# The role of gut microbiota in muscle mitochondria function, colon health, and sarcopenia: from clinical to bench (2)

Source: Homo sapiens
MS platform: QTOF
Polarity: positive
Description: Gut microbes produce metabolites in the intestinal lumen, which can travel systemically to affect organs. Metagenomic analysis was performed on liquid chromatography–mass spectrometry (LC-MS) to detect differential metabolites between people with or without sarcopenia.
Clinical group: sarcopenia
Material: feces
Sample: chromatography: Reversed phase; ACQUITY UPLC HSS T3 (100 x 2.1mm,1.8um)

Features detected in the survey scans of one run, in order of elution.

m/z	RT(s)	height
159.992	250	3.0e2
104.993	250	5.4e2
180.978	251	1.3e3
445.288	252	1.8e3
447.765	252	1.3e3
877.495	252	8.7e2
162.089	252	8.1e2
450.243	252	5.1e2
238.075	252	5.6e2
102.969	252	4.0e2
630.330	252	3.3e2
619.868	253	1.3e3
622.346	253	8.6e2
675.826	253	4.2e2
487.298	253	1.2e3
489.776	253	1.0e3
956.560	253	9.6e2
961.514	253	5.1e2
239.126	253	2.5e2
243.065	254	9.7e2
265.047	254	6.7e2
194.118	254	4.4e2
338.967	254	3.5e2
262.981	254	3.7e2
644.359	255	5.8e2
641.881	255	1.2e3
467.301	255	1.2e3
916.565	255	1.0e3
469.779	256	1.3e3
472.257	256	5.6e2
921.521	256	4.5e2
697.839	256	4.0e2
652.344	256	3.2e2
696.427	256	2.5e2
267.063	256	9.8e2
245.080	256	9.2e2
299.011	256	5.3e2
223.025	256	5.1e2
201.043	256	3.4e2
698.904	256	2.8e2
511.789	257	1.1e3
509.311	257	7.4e2
141.023	257	7.0e2
334.165	257	6.3e2
265.023	257	4.8e2
1000.584	257	4.2e2
391.172	257	1.3e3
719.851	257	3.5e2
904.019	257	2.8e2
663.894	258	8.1e2
666.373	258	5.1e2
491.792	259	7.0e2
923.556	259	4.2e2
489.315	259	6.9e2
960.590	259	5.5e2
72.938	259	3.2e2
926.535	260	2.9e2
707.363	260	2.0e3
685.907	260	4.5e2
405.245	260	2.8e2
948.044	261	4.2e2
101.096	261	4.2e2
145.018	261	3.1e2
57.071	261	4.4e2
945.566	261	4.3e2
343.103	261	4.1e2
245.123	261	3.6e2
353.206	262	9.4e2
513.805	262	5.1e2
283.083	262	2.7e2
194.118	262	6.5e2
264.075	262	6.1e2
201.087	262	5.9e2
83.085	262	5.4e2
511.327	262	4.7e2
1004.615	262	3.7e2
729.376	263	1.8e3
337.175	263	6.9e2
970.059	263	6.6e2
359.157	263	5.5e2
967.582	263	5.4e2
55.054	263	4.5e2
707.920	263	3.9e2
187.121	263	3.2e2
972.536	263	2.9e2
992.072	264	9.5e2
262.237	265	1.5e3
751.389	265	1.3e3
989.595	265	7.3e2
499.962	265	5.6e2
994.548	265	4.2e2
793.939	265	4.2e2
729.932	265	2.7e2
1011.607	266	9.5e2
1014.085	266	8.2e2
682.069	266	4.4e2
1016.564	266	4.3e2
535.817	266	4.0e2
680.417	266	3.4e2
136.076	267	9.2e2
512.986	267	3.5e2
383.156	267	3.4e2
196.097	267	2.8e2
770.924	267	1.5e3
377.143	267	1.1e3
773.401	267	1.1e3
1036.097	267	8.6e2
1033.620	267	8.6e2
210.112	267	5.8e2
514.638	267	5.7e2
695.093	267	5.2e2
516.288	267	4.8e2
455.264	267	4.5e2
1038.576	267	4.1e2
265.047	268	5.7e2
335.196	268	5.5e2
696.745	268	5.2e2
375.189	268	4.4e2
355.186	268	1.3e3
243.065	268	1.0e3
130.159	268	3.3e2
336.142	268	2.7e2
220.127	269	9.3e2
831.454	269	8.3e2
1058.112	269	7.7e2
555.352	269	6.1e2
1055.634	269	6.0e2
709.768	269	5.8e2
1060.588	269	4.4e2
713.073	269	4.3e2
698.397	269	3.8e2
530.964	269	3.8e2
236.147	269	1.4e3
792.938	269	1.2e3
275.110	269	1.0e3
711.420	269	7.4e2
795.415	269	6.0e2
527.661	269	5.3e2
529.313	270	8.3e2
87.044	270	2.9e2
727.748	270	5.1e2
306.264	270	4.1e2
262.981	270	3.7e2
809.441	271	1.3e3
726.096	271	8.3e2
724.443	271	6.9e2
1080.124	271	6.7e2
225.148	271	6.5e2
1077.647	271	5.9e2
851.993	271	5.2e2
577.365	271	4.6e2
265.141	271	4.5e2
545.640	271	3.4e2
1083.104	271	3.4e2
814.950	271	7.0e2
739.119	271	6.0e2
817.427	271	4.2e2
699.356	272	1.6e3
339.191	272	1.5e3
543.988	272	7.3e2
314.160	272	6.6e2
136.076	272	5.7e2
542.337	272	5.3e2
742.423	272	4.9e2
307.162	272	4.4e2
739.786	272	4.0e2
363.178	272	3.3e2
740.771	272	7.9e2
871.528	272	3.9e2
560.316	273	3.6e2
755.446	273	9.9e2
558.663	273	7.3e2
753.794	273	6.5e2
831.956	273	6.3e2
599.379	273	5.8e2
557.011	273	5.6e2
571.687	273	5.4e2
836.964	273	5.0e2
757.098	273	4.4e2
338.967	273	3.9e2
573.338	274	4.6e2
588.015	274	4.5e2
479.308	274	1.1e3
367.209	274	9.5e2
770.122	274	6.6e2
309.206	274	6.4e2
895.517	274	4.6e2
418.212	274	3.3e2
848.512	275	1.5e3
850.989	275	1.4e3
768.469	275	6.5e2
853.467	275	5.3e2
457.327	275	5.1e2
771.774	275	4.8e2
211.133	275	4.2e2
107.967	275	3.3e2
351.191	275	8.6e2
227.127	275	4.1e2
609.327	275	3.4e2
783.811	275	2.5e2
784.797	276	6.9e2
196.097	276	4.5e2
783.478	276	4.4e2
279.157	276	3.7e2
292.227	276	3.5e2
383.204	276	3.1e2
323.195	276	1.5e3
345.178	276	1.1e3
235.028	276	1.1e3
333.041	276	6.1e2
184.096	276	4.7e2
621.393	276	4.4e2
623.869	276	4.3e2
369.222	276	3.9e2
233.048	276	3.6e2
87.044	276	3.2e2
166.086	276	3.1e2
786.451	276	2.9e2
309.168	276	2.9e2
341.147	277	1.4e3
216.033	277	1.3e3
175.006	277	1.1e3
377.171	277	8.5e2
151.096	277	8.4e2
870.524	277	8.2e2
168.102	277	7.1e2
349.199	277	4.3e2
357.117	277	4.2e2
801.459	277	4.1e2
180.102	277	3.6e2
281.136	277	3.1e2
339.185	277	3.1e2
196.997	277	2.9e2
873.002	277	9.1e2
257.010	277	9.1e2
224.185	277	4.2e2
133.086	277	4.2e2
130.159	277	3.0e2
799.473	278	4.9e2
235.132	278	4.2e2
197.117	278	3.8e2
223.132	278	3.6e2
213.149	278	3.6e2
267.158	278	3.4e2
269.136	278	2.8e2
563.353	278	2.3e2
373.173	278	6.1e2
892.537	278	5.7e2
895.015	278	5.4e2
195.138	278	5.0e2
645.882	278	4.2e2
814.147	278	3.4e2
239.126	278	3.3e2
255.159	278	3.1e2
623.342	279	7.9e2
775.341	279	6.5e2
370.165	279	5.4e2
643.406	279	5.2e2
295.151	279	4.3e2
812.828	279	3.3e2
281.175	279	2.9e2
410.157	279	8.9e2
181.123	279	5.5e2
253.142	279	5.0e2
212.129	279	4.2e2
243.206	279	3.9e2
102.969	279	3.0e2
307.190	279	2.7e2
369.202	280	1.6e3
200.128	280	1.2e3
391.183	280	7.7e2
104.993	280	3.9e2
221.115	280	3.3e2
408.165	280	6.1e2
262.981	280	3.1e2
183.078	281	8.7e2
205.060	281	8.7e2
615.313	281	8.4e2
155.047	282	4.4e2
317.152	283	9.7e2
335.160	284	6.2e2
639.310	284	3.7e2
336.253	284	3.2e2
303.134	285	1.1e3
357.142	285	6.8e2
619.335	285	6.3e2
267.120	285	4.6e2
319.164	285	4.4e2
647.340	287	9.2e2
641.353	288	1.6e3
937.501	288	9.9e2
359.132	288	9.4e2
353.207	288	6.9e2
303.170	288	5.8e2
663.333	289	1.2e3
180.102	289	7.1e2
196.097	289	6.6e2
305.185	289	4.1e2
173.961	289	4.1e2
502.253	290	4.1e2
211.169	291	2.8e2
212.128	292	1.2e3
207.159	293	4.5e2
211.116	294	6.9e2
82.998	294	3.7e2
261.101	294	3.2e2
351.190	296	9.5e2
336.253	296	5.1e2
373.174	296	3.9e2
333.181	296	2.0e3
387.189	296	8.6e2
113.060	296	2.8e2
357.178	298	1.7e3
232.094	298	7.8e2
255.065	298	6.4e2
390.207	298	5.6e2
375.188	298	3.7e2
648.341	298	3.0e2
175.028	299	2.7e2
99.980	300	3.7e2
211.133	300	4.0e2
130.159	300	3.3e2
198.149	301	3.7e2
414.154	302	6.1e2
193.122	302	3.8e2
623.341	303	1.0e3
107.070	303	5.9e2
223.132	303	2.7e2
113.060	304	3.9e2
114.948	304	2.9e2
181.122	304	5.5e2
187.064	304	4.0e2
305.176	304	3.5e2
337.161	304	2.8e2
471.259	305	5.1e2
101.950	305	1.5e3
235.131	305	5.7e2
255.159	305	4.1e2
339.178	305	2.3e2
163.133	306	1.3e3
225.087	306	6.3e2
621.327	306	4.2e2
545.311	306	3.7e2
381.311	306	1.4e3
307.189	306	6.9e2
452.311	306	4.3e2
381.187	306	3.0e2
99.044	307	3.4e2
353.206	307	2.0e3
426.275	307	1.0e3
253.142	307	5.8e2
196.096	307	4.7e2
467.228	307	4.0e2
375.189	307	3.9e2
547.327	308	1.7e3
494.292	308	7.7e2
563.353	308	3.9e2
339.178	308	3.1e2
102.969	308	2.7e2
162.031	309	1.5e3
306.092	309	1.3e3
98.070	309	8.7e2
114.065	309	6.0e2
242.129	309	5.2e2
345.051	309	5.0e2
146.071	309	5.0e2
565.336	309	3.1e2
259.096	309	7.2e2
163.042	310	5.4e2
363.178	310	3.1e2
413.287	310	5.7e2
607.347	310	4.8e2
130.159	310	3.7e2
261.101	310	3.1e2
265.141	311	6.0e2
393.274	311	4.4e2
175.028	311	3.1e2
381.186	311	2.7e2
401.336	311	6.6e2
545.311	311	4.2e2
547.358	311	3.2e2
577.334	312	4.7e2
267.157	312	4.5e2
321.169	312	4.2e2
621.326	312	3.8e2
283.189	312	3.4e2
221.116	312	3.3e2
309.205	312	8.8e2
347.183	312	5.4e2
338.967	312	4.9e2
127.076	312	3.8e2
710.389	312	3.3e2
225.148	313	6.3e2
186.119	313	4.6e2
251.126	313	2.5e2
353.153	313	3.7e2
262.981	314	5.4e2
424.259	314	3.0e2
289.180	314	2.7e2
81.070	314	5.1e2
